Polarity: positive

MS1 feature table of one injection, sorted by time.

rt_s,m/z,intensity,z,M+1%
232,524.582,5.2e3,2,48
232,529.591,4.0e3,-,-
232,255.945,1.7e4,-,-
232,699.106,1.7e4,3,108
232,529.089,1.4e4,-,-
232,528.839,1.3e4,2,65
232,530.327,9.6e3,-,-
232,530.075,8.6e3,2,70
232,700.757,8.1e3,3,99
232,282.903,3.9e3,-,-
233,540.598,5.3e3,-,-
233,540.096,1.7e4,-,-
233,713.781,1.7e4,3,113
233,539.846,1.5e4,2,65
233,541.085,1.2e4,2,54
233,541.333,1.1e4,-,-
233,715.431,7.9e3,3,125
233,535.839,5.7e3,-,-
233,542.582,4.4e3,-,-
233,535.587,4.4e3,2,75
234,550.850,1.7e4,2,66
234,728.459,1.7e4,3,114
234,130.967,1.6e4,-,-
234,552.340,1.2e4,1,38
234,552.089,1.1e4,2,63
234,730.105,8.6e3,3,105
234,546.593,5.3e3,2,58
234,551.603,4.8e3,-,-
234,551.102,1.8e4,-,-
234,546.843,5.9e3,-,-
234,563.347,1.4e4,-,-
234,744.785,8.3e3,-,-
234,562.610,6.4e3,-,-
234,745.452,5.7e3,-,-
234,780.550,3.8e3,-,-
235,562.109,2.2e4,-,-
235,561.858,1.9e4,2,75
235,743.132,1.7e4,3,101
235,563.095,1.3e4,2,64
235,557.853,6.2e3,-,-
235,557.602,5.7e3,2,68
235,564.590,5.0e3,-,-
235,759.791,9.3e3,-,-
235,568.859,8.2e3,-,-
235,564.342,4.6e3,-,-
235,399.769,4.5e3,2,46
235,573.118,2.6e4,-,-
235,572.864,2.2e4,2,83
235,574.354,1.8e4,-,-
235,757.806,1.6e4,3,113
235,574.104,1.5e4,2,74
235,573.616,7.4e3,-,-
235,575.345,6.1e3,-,-
235,568.610,6.0e3,2,71
235,574.854,4.7e3,-,-
236,772.481,1.7e4,3,139
236,575.598,6.9e3,-,-
236,579.614,6.9e3,2,77
236,585.862,5.4e3,-,-
236,760.123,5.4e3,-,-
236,575.854,3.9e3,-,-
236,584.123,3.6e4,-,-
236,583.873,2.6e4,2,85
236,585.360,2.0e4,-,-
236,585.111,1.7e4,-,-
236,584.624,9.5e3,-,-
236,579.865,9.3e3,-,-
236,774.135,8.1e3,3,133
236,595.631,1.2e4,-,-
236,590.620,7.4e3,2,83
236,586.606,7.1e3,-,-
236,782.564,6.6e3,1,49
236,595.128,3.8e4,-,-
236,594.877,3.1e4,2,86
236,596.366,2.6e4,-,-
236,596.115,1.9e4,2,76
236,787.158,1.9e4,3,116
236,760.582,1.5e4,-,-
236,590.870,9.7e3,-,-
236,788.813,9.2e3,3,108
236,596.870,6.3e3,-,-
236,586.864,4.3e3,-,-
237,597.611,9.2e3,-,-
237,597.861,4.9e3,-,-
237,606.136,5.2e4,-,-
237,605.884,3.7e4,2,89
237,607.375,2.7e4,-,-
237,607.124,2.3e4,2,79
237,801.834,2.0e4,3,125
237,606.637,1.6e4,-,-
237,601.878,1.1e4,-,-
237,803.486,1.0e4,3,113
237,608.619,9.2e3,-,-
237,607.876,8.6e3,2,100
237,601.626,8.5e3,2,79
237,758.567,6.6e3,-,-
237,618.381,3.2e4,1,26
237,617.644,1.7e4,-,-
237,618.883,1.1e4,2,78
237,613.873,5.0e3,2,58
237,614.122,4.4e3,-,-
237,498.514,4.2e3,-,-
237,497.119,4.0e3,-,-
237,489.302,3.9e3,-,-
238,616.892,4.2e4,2,93
238,618.130,2.4e4,2,89
238,816.508,2.2e4,3,125
238,612.884,1.3e4,-,-
238,619.627,1.3e4,-,-
238,818.159,1.2e4,3,109
238,612.632,9.3e3,2,88
238,498.310,6.0e3,-,-
238,503.911,3.9e3,-,-
238,627.898,5.3e4,2,90
238,629.387,4.0e4,1,26
238,629.137,3.0e4,2,85
238,831.182,2.8e4,3,122
238,628.651,2.4e4,-,-
238,629.888,1.2e4,2,87
238,506.914,9.1e3,-,-
238,506.126,8.5e3,-,-
238,507.317,7.6e3,-,-
238,502.719,6.6e3,-,-
238,503.710,6.3e3,-,-
238,506.325,5.7e3,-,-
238,624.879,5.4e3,2,62
238,625.130,4.9e3,-,-
238,497.320,4.6e3,-,-
238,615.377,4.1e3,-,-
238,623.891,1.7e4,-,-
238,630.635,1.4e4,-,-
238,832.839,1.3e4,3,116
238,623.639,1.1e4,2,88
238,507.114,1.1e4,-,-
238,505.926,7.0e3,-,-
238,503.510,5.5e3,-,-
238,644.634,3.9e3,-,-
239,640.394,5.2e4,1,24
239,640.145,3.6e4,2,92
239,845.860,3.4e4,3,129
239,639.659,3.0e4,-,-
239,634.897,1.8e4,-,-
239,515.922,1.7e4,-,-
239,514.932,1.6e4,-,-
239,515.721,1.6e4,-,-
239,847.514,1.6e4,3,123
239,640.894,1.4e4,2,86
239,514.729,1.3e4,-,-
239,516.121,1.1e4,-,-
239,515.132,1.1e4,-,-
239,511.527,8.6e3,-,-
239,511.326,7.7e3,-,-
239,512.517,7.5e3,-,-
239,511.724,6.2e3,-,-
239,635.887,5.7e3,2,69
239,636.135,5.7e3,-,-
239,512.716,5.0e3,-,-
239,515.333,4.9e3,-,-
239,502.518,4.2e3,-,-
239,502.921,3.8e3,-,-
239,641.640,1.7e4,-,-
239,634.648,1.2e4,2,102
239,516.919,8.8e3,-,-
239,524.138,8.8e3,-,-
239,521.121,7.5e3,-,-
239,647.143,7.2e3,1,54
239,512.316,6.5e3,-,-
239,849.497,3.8e3,3,80
239,651.398,5.3e4,1,30
239,651.150,4.1e4,2,93
239,860.534,4.0e4,3,139
239,650.663,3.1e4,-,-
239,523.737,2.6e4,-,-
239,524.726,2.5e4,-,-
239,524.527,2.3e4,1,45
239,862.187,2.2e4,3,117
239,645.904,2.1e4,-,-
239,523.536,2.0e4,-,-
239,523.937,1.9e4,-,-
239,651.900,1.7e4,2,92
239,524.929,1.7e4,-,-
239,645.652,1.5e4,2,87
239,520.332,1.4e4,-,-
239,521.319,1.0e4,1,47
239,520.130,9.5e3,-,-
239,520.533,8.2e3,-,-
239,525.129,7.5e3,-,-
239,786.595,6.6e3,1,49
239,521.522,5.6e3,-,-
239,646.893,5.5e3,2,74
239,655.641,5.1e3,-,-
239,626.382,4.9e3,-,-
239,869.875,4.1e3,-,-
240,662.158,4.9e4,2,96
240,661.671,4.5e4,-,-
240,532.741,3.1e4,-,-
240,533.733,2.8e4,-,-
240,656.912,2.6e4,-,-
240,662.908,2.2e4,-,-
240,652.648,2.1e4,-,-
